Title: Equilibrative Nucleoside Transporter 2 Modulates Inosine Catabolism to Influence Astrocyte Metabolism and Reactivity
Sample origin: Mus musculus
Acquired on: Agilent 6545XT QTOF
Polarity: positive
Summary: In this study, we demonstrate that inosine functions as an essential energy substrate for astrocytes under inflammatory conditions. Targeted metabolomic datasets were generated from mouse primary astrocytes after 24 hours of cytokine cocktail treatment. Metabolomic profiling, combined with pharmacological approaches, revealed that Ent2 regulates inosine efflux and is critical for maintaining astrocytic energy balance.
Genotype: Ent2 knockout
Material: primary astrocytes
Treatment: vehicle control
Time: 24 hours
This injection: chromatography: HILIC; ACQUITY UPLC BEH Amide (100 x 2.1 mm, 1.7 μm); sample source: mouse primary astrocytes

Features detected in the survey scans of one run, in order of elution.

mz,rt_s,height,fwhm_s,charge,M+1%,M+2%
244.932,728,2.7e2,3,-,-,-
98.975,730,2.7e2,2,-,-,-
436.112,731,4.8e2,104,-,-,-
101.060,732,5.3e2,107,-,-,-
138.128,732,2.7e2,5,-,-,-
95.060,734,2.9e2,4,-,-,-
137.097,734,3.8e2,6,-,-,-
169.133,734,3.2e2,24,-,-,-
214.180,734,2.6e2,2,-,-,-
85.065,735,4.6e2,81,-,-,-
391.284,736,5.5e2,174,-,-,-
183.102,736,5.4e2,123,-,-,-
100.076,737,2.9e2,14,-,-,-
111.044,737,3.3e2,22,-,-,-
141.090,737,3.2e2,4,-,-,-
108.080,737,3.0e2,5,-,-,-
135.081,738,3.1e2,3,-,-,-
112.095,739,3.3e2,9,-,-,-
128.070,739,3.7e2,15,-,-,-
202.105,740,5.8e2,79,-,-,-
228.195,740,2.8e2,4,-,-,-
193.123,740,2.5e2,6,-,-,-
155.107,740,3.5e2,19,-,-,-
82.066,740,2.9e2,4,-,-,-
83.050,742,3.3e2,8,-,-,-
152.107,742,3.2e2,12,-,-,-
463.317,743,3.3e2,35,-,-,-
118.122,744,3.5e2,5,-,-,-
198.113,744,3.0e2,6,-,-,-
139.051,745,8.0e2,158,-,-,-
195.122,745,4.6e2,7,-,-,-
123.117,745,4.6e2,103,-,-,-
121.101,746,7.5e2,33,-,-,-
250.987,746,5.3e2,112,-,-,-
137.097,746,5.0e2,16,-,-,-
181.124,746,4.2e2,12,-,-,-
82.065,746,2.6e2,2,-,-,-
619.181,747,4.2e2,105,-,-,-
132.077,747,3.4e2,6,-,-,-
180.101,747,2.9e2,9,-,-,-
102.128,747,4.9e2,122,-,-,-
114.092,748,4.8e2,12,-,-,-
320.873,748,4.0e2,92,-,-,-
94.065,749,3.8e2,9,-,-,-
421.328,749,8.3e2,147,-,-,-
108.044,749,5.2e2,127,-,-,-
100.076,749,3.3e2,3,-,-,-
85.084,749,3.1e2,6,-,-,-
125.096,750,4.0e2,14,-,-,-
185.118,750,3.7e2,19,-,-,-
113.060,750,6.6e2,105,-,-,-
96.081,750,3.3e2,6,-,-,-
429.239,750,2.9e2,8,-,-,-
139.075,751,7.2e2,150,-,-,-
195.138,751,5.6e2,102,-,-,-
82.065,751,2.4e2,3,-,-,-
118.122,751,2.4e2,7,-,-,-
95.086,751,8.8e2,256,-,-,-
165.091,751,3.8e2,6,-,-,-
83.050,751,3.1e2,5,-,-,-
213.992,752,2.4e2,6,-,-,-
157.170,752,3.3e2,5,-,-,-
255.196,752,2.5e2,6,-,-,-
170.118,753,4.0e2,11,-,-,-
155.108,753,3.9e2,10,-,-,-
211.133,753,3.4e2,23,-,-,-
84.045,753,3.3e2,8,-,-,-
209.154,753,2.7e2,5,-,-,-
138.127,754,4.0e2,6,-,-,-
111.044,754,3.7e2,18,-,-,-
169.133,754,3.3e2,10,-,-,-
98.975,754,3.0e2,4,-,-,-
239.127,755,3.8e2,22,-,-,-
132.077,755,4.2e2,9,-,-,-
167.107,756,1.1e3,105,-,-,-
91.054,756,7.2e2,43,-,-,-
152.107,757,4.1e2,12,-,-,-
137.097,758,3.8e2,5,-,-,-
179.106,758,3.4e2,8,-,-,-
83.050,758,3.6e2,3,-,-,-
250.891,758,3.2e2,15,-,-,-
141.091,759,4.1e2,47,-,-,-
142.122,759,7.7e2,82,-,-,-
119.086,760,5.6e2,113,-,-,-
170.117,760,4.4e2,9,-,-,-
213.992,760,3.5e2,14,-,-,-
156.138,760,1.3e3,96,-,-,-
118.122,760,3.1e2,9,-,-,-
228.195,760,2.4e2,3,-,-,-
107.086,761,5.4e2,163,-,-,-
125.096,761,4.6e2,16,-,-,-
128.070,762,4.2e2,4,-,-,-
437.302,763,3.6e2,14,-,-,-
157.170,763,3.2e2,8,-,-,-
99.044,764,5.7e2,169,-,-,-
105.954,764,4.4e2,69,-,-,-
193.121,764,2.3e2,2,-,-,-
169.086,764,6.3e2,114,-,-,-
84.045,764,3.3e2,6,-,-,-
181.124,765,3.8e2,6,-,-,-
195.123,765,4.2e2,19,-,-,-
251.126,765,2.9e2,4,-,-,-
265.003,766,4.3e2,88,-,-,-
111.044,767,4.1e2,29,-,-,-
214.180,767,3.1e2,2,-,-,-
80.050,768,3.2e2,4,-,-,-
97.065,768,1.2e3,272,-,-,-
169.133,768,3.8e2,11,-,-,-
251.982,769,8.2e2,76,-,-,-
155.107,769,3.4e2,12,-,-,-
239.127,769,2.9e2,5,-,-,-
157.170,770,2.8e2,3,-,-,-
137.097,771,4.3e2,7,-,-,-
170.118,771,3.5e2,14,-,-,-
222.113,771,3.4e2,8,-,-,-
115.076,771,5.4e2,151,-,-,-
114.092,771,3.6e2,17,-,-,-
100.083,772,3.7e2,18,-,-,-
180.102,772,3.4e2,20,-,-,-
619.180,772,2.8e2,4,-,-,-
266.865,773,3.6e2,7,-,-,-
98.975,773,3.4e2,9,-,-,-
109.065,773,5.5e2,5,-,-,-
153.138,773,4.1e2,60,-,-,-
422.332,773,2.4e2,3,-,-,-
84.045,774,3.0e2,5,-,-,-
251.125,774,2.9e2,4,-,-,-
152.107,775,4.0e2,19,-,-,-
193.122,775,3.0e2,6,-,-,-
241.002,775,7.6e2,78,-,-,-
253.141,775,3.6e2,6,-,-,-
429.241,776,2.9e2,7,-,-,-
181.124,776,5.1e2,15,-,-,-
94.065,776,3.5e2,19,-,-,-
132.077,776,3.5e2,9,-,-,-
436.111,776,3.1e2,7,-,-,-
118.122,777,2.4e2,5,-,-,-
124.076,777,7.5e2,35,-,-,-
109.064,777,4.9e2,9,-,-,-
80.050,778,3.1e2,5,-,-,-
255.195,778,2.5e2,4,-,-,-
96.080,779,3.1e2,3,-,-,-
125.071,779,5.2e2,134,-,-,-
157.169,779,3.8e2,12,-,-,-
159.168,779,3.3e2,6,-,-,-
136.062,780,4.9e2,98,-,-,-
181.132,780,3.0e2,3,-,-,-
179.106,780,2.8e2,6,-,-,-
253.227,780,4.8e2,63,-,-,-
184.180,780,2.9e2,5,-,-,-
234.917,781,3.1e2,8,-,-,-
102.091,781,2.8e2,4,-,-,-
196.169,781,9.8e2,100,-,-,-
195.123,781,5.8e2,5,-,-,-
79.054,782,4.9e2,97,-,-,-
110.096,782,3.3e2,8,-,-,-
81.070,783,9.4e2,142,-,-,-
239.127,783,3.0e2,5,-,-,-
55.054,783,2.6e2,9,-,-,-
123.081,784,1.2e3,174,-,-,-
83.050,785,3.5e2,3,-,-,-
465.332,785,3.3e2,7,-,-,-
169.133,786,3.3e2,5,-,-,-
250.179,787,3.0e2,4,-,-,-
180.102,788,3.1e2,16,-,-,-
138.127,788,3.9e2,44,-,-,-
118.122,788,3.7e2,14,-,-,-
88.112,788,2.8e2,5,-,-,-
124.076,789,6.3e2,11,-,-,-
152.107,789,3.4e2,9,-,-,-
137.106,790,2.9e2,5,-,-,-
153.091,790,5.6e2,145,-,-,-
110.097,790,3.5e2,3,-,-,-
112.076,791,4.8e2,93,-,-,-
290.883,791,3.0e2,5,-,-,-
138.066,792,1.3e3,121,-,-,-
213.992,792,2.6e2,2,-,-,-
109.065,792,4.7e2,11,-,-,-
170.118,792,3.1e2,10,-,-,-
437.302,792,2.9e2,7,-,-,-
94.065,793,3.7e2,24,-,-,-
110.060,794,3.1e2,6,-,-,-
195.122,794,5.4e2,29,-,-,-
214.180,794,4.6e2,66,-,-,-
181.132,794,3.0e2,5,-,-,-
103.086,795,8.1e2,112,-,-,-
255.196,795,3.3e2,8,-,-,-
169.133,795,3.4e2,8,-,-,-
234.917,795,3.1e2,8,-,-,-
141.091,795,3.0e2,6,-,-,-
114.092,796,2.8e2,3,-,-,-
96.080,796,2.6e2,3,-,-,-
137.097,796,5.3e2,8,-,-,-
100.083,797,4.1e2,31,-,-,-
110.097,797,2.9e2,2,-,-,-
393.286,797,5.0e2,92,-,-,-
128.070,797,3.4e2,39,-,-,-
193.122,797,3.3e2,16,-,-,-
152.107,798,3.3e2,7,-,-,-
376.258,798,3.2e2,3,-,-,-
211.134,799,4.1e2,22,-,-,-
159.168,799,3.5e2,19,-,-,-
181.124,801,3.6e2,4,-,-,-
169.133,801,3.6e2,8,-,-,-
180.102,801,2.8e2,4,-,-,-
155.070,802,5.1e2,104,-,-,-
239.127,802,2.9e2,10,-,-,-
127.075,802,5.6e2,87,-,-,-
118.122,803,3.7e2,12,-,-,-
109.064,804,4.8e2,6,-,-,-
111.044,804,3.4e2,13,-,-,-
95.060,804,3.3e2,12,-,-,-
152.070,805,5.1e2,106,-,-,-
413.265,806,3.8e2,17,-,-,-
96.081,806,3.1e2,5,-,-,-
124.076,806,6.1e2,17,-,-,-
463.317,807,4.0e2,41,-,-,-
437.301,809,3.3e2,6,-,-,-
152.107,809,3.1e2,5,-,-,-
202.105,810,3.8e2,6,-,-,-
108.044,810,3.2e2,6,-,-,-
155.108,810,2.8e2,12,-,-,-
170.118,812,3.0e2,4,-,-,-
118.122,813,3.9e2,25,-,-,-
159.168,813,2.9e2,8,-,-,-
110.096,813,3.0e2,4,-,-,-
162.899,814,2.5e2,5,-,-,-
108.044,815,3.9e2,5,-,-,-
181.124,816,3.2e2,5,-,-,-
195.138,817,4.4e2,23,-,-,-
79.054,817,4.2e2,21,-,-,-
146.926,817,2.7e2,3,-,-,-
85.066,819,2.3e2,4,-,-,-
174.160,819,2.9e2,6,-,-,-
356.855,819,2.5e2,4,-,-,-
176.875,820,3.1e2,6,-,-,-
109.064,820,4.0e2,3,-,-,-
152.107,820,3.1e2,3,-,-,-
202.105,822,3.9e2,12,-,-,-
211.134,822,3.4e2,5,-,-,-
100.082,822,3.2e2,12,-,-,-
124.086,822,6.0e2,179,-,-,-
124.076,823,5.8e2,25,-,-,-
180.102,824,3.2e2,9,-,-,-
123.117,825,3.2e2,7,-,-,-
463.317,825,3.2e2,4,-,-,-
93.070,826,4.6e2,20,-,-,-
141.092,826,2.6e2,4,-,-,-
159.168,826,4.4e2,12,-,-,-
85.065,826,2.7e2,6,-,-,-
437.302,826,2.7e2,3,-,-,-
96.081,826,2.5e2,2,-,-,-
82.066,827,3.2e2,5,-,-,-
153.138,827,4.0e2,19,-,-,-
137.107,828,3.1e2,6,-,-,-
152.108,830,3.7e2,5,-,-,-
162.899,830,3.3e2,9,-,-,-
108.044,831,2.6e2,4,-,-,-
110.096,833,3.7e2,20,-,-,-
108.080,835,2.7e2,3,-,-,-
107.086,835,3.3e2,5,-,-,-
113.115,836,4.1e2,14,-,-,-
153.091,836,3.5e2,9,-,-,-
131.162,836,2.9e2,6,-,-,-
449.359,837,3.3e2,5,-,-,-
77.038,837,3.2e2,11,-,-,-
115.076,839,4.0e2,5,-,-,-
217.104,840,3.6e2,4,-,-,-
483.414,840,2.8e2,7,-,-,-
97.065,840,7.4e2,12,-,-,-
109.065,840,3.4e2,7,-,-,-
137.107,840,2.8e2,3,-,-,-
94.065,841,3.7e2,49,-,-,-
174.161,842,3.1e2,2,-,-,-
195.138,843,3.9e2,13,-,-,-
79.054,843,3.3e2,4,-,-,-
393.285,843,3.6e2,16,-,-,-
110.096,844,3.0e2,7,-,-,-
183.102,844,2.7e2,7,-,-,-
159.168,845,4.7e2,30,-,-,-
214.179,845,3.4e2,7,-,-,-
91.054,845,3.7e2,10,-,-,-
174.160,846,3.6e2,5,-,-,-
425.362,846,3.0e2,10,-,-,-
74.096,848,1.0e3,31,-,-,-
127.074,848,2.8e2,2,-,-,-
184.920,849,3.0e2,7,-,-,-
142.122,850,3.5e2,2,-,-,-
153.138,850,3.4e2,5,-,-,-
124.076,851,5.1e2,6,-,-,-
263.145,851,2.8e2,2,-,-,-
73.084,851,3.8e2,24,-,-,-
91.054,851,3.4e2,2,-,-,-
110.096,852,3.1e2,12,-,-,-
198.196,853,2.6e2,11,-,-,-
149.024,854,3.6e2,15,-,-,-
391.284,854,3.1e2,9,-,-,-
91.054,855,3.2e2,4,-,-,-
184.180,856,4.0e2,39,-,-,-
97.065,856,5.4e2,5,-,-,-
119.087,856,2.8e2,4,-,-,-
123.091,857,3.8e2,10,-,-,-
195.138,857,2.8e2,4,-,-,-
156.139,858,3.5e2,5,-,-,-
198.197,858,2.7e2,6,-,-,-
93.071,860,2.7e2,5,-,-,-
217.104,860,3.4e2,8,-,-,-
113.060,860,2.7e2,4,-,-,-
483.414,861,3.0e2,25,-,-,-
388.803,863,3.1e2,15,-,-,-
485.430,863,3.9e2,38,-,-,-
184.920,864,2.7e2,2,-,-,-
121.101,864,2.7e2,6,-,-,-
109.101,864,2.5e2,4,-,-,-
153.138,866,4.3e2,18,-,-,-
195.123,866,3.8e2,2,-,-,-
115.076,867,2.9e2,6,-,-,-
156.139,867,3.6e2,14,-,-,-
91.054,867,3.0e2,6,-,-,-
113.060,869,3.4e2,5,-,-,-
124.076,869,5.7e2,34,-,-,-
169.133,871,2.5e2,5,-,-,-
184.920,871,3.0e2,4,-,-,-
425.362,872,2.7e2,7,-,-,-
174.161,873,3.3e2,5,-,-,-
391.284,873,2.9e2,4,-,-,-
109.101,873,3.5e2,7,-,-,-
101.060,873,2.4e2,5,-,-,-
162.899,874,4.1e2,81,-,-,-
195.138,874,2.8e2,5,-,-,-
95.086,875,4.3e2,8,-,-,-
241.002,875,3.4e2,22,-,-,-
121.101,875,3.2e2,8,-,-,-
142.035,875,2.7e2,3,-,-,-
393.285,876,3.6e2,32,-,-,-
78.956,876,3.9e2,10,-,-,-
94.064,876,2.5e2,3,-,-,-
112.076,878,2.9e2,3,-,-,-
82.065,878,3.4e2,14,-,-,-
93.070,878,3.0e2,9,-,-,-
113.060,879,3.3e2,5,-,-,-
109.101,879,3.6e2,4,-,-,-
77.038,879,3.3e2,11,-,-,-
391.284,880,3.1e2,20,-,-,-
104.071,882,2.7e2,6,-,-,-
222.113,882,3.8e2,22,-,-,-
119.087,883,2.3e2,4,-,-,-
195.138,884,3.5e2,7,-,-,-
84.964,884,3.3e2,3,-,-,-
96.080,884,3.2e2,6,-,-,-
125.071,885,3.6e2,28,-,-,-
99.044,885,3.7e2,15,-,-,-
156.139,885,3.5e2,4,-,-,-
143.018,885,3.2e2,5,-,-,-
169.086,885,2.7e2,5,-,-,-
110.071,887,4.0e2,38,-,-,-
109.100,887,2.8e2,4,-,-,-
263.145,888,3.5e2,33,-,-,-
156.139,889,3.8e2,4,-,-,-
82.914,889,3.6e2,12,-,-,-
485.429,890,3.3e2,3,-,-,-
180.979,890,3.2e2,10,-,-,-
139.051,892,3.2e2,7,-,-,-
82.065,893,2.7e2,3,-,-,-
78.956,893,3.5e2,7,-,-,-
425.362,894,2.7e2,4,-,-,-
388.803,894,2.8e2,6,-,-,-
123.091,895,3.6e2,3,-,-,-
118.122,895,2.9e2,8,-,-,-
153.138,895,3.6e2,27,-,-,-
93.071,895,2.8e2,8,-,-,-
82.914,896,3.4e2,6,-,-,-
485.429,896,2.4e2,4,-,-,-
109.101,896,3.5e2,10,-,-,-
123.054,897,3.6e2,4,-,-,-
101.060,897,3.4e2,7,-,-,-
119.087,897,2.8e2,3,-,-,-
97.065,898,6.6e2,25,-,-,-
140.002,898,4.3e2,4,-,-,-
91.054,900,4.0e2,7,-,-,-
156.139,900,3.4e2,5,-,-,-
241.002,900,3.4e2,22,-,-,-
222.113,900,4.1e2,26,-,-,-
391.284,902,3.3e2,5,-,-,-
195.122,902,4.0e2,35,-,-,-
140.002,902,3.4e2,8,-,-,-
143.018,903,2.6e2,6,-,-,-
153.091,903,2.4e2,5,-,-,-
118.122,904,2.9e2,3,-,-,-
124.076,905,6.0e2,28,-,-,-
142.122,905,3.0e2,7,-,-,-
184.180,905,3.8e2,10,-,-,-
113.060,906,3.9e2,10,-,-,-
77.038,906,3.3e2,8,-,-,-
117.110,908,3.9e2,35,-,-,-
388.803,908,3.1e2,4,-,-,-
263.145,908,3.5e2,12,-,-,-
97.065,909,5.2e2,6,-,-,-
82.914,909,3.8e2,29,-,-,-
391.284,909,2.9e2,2,-,-,-
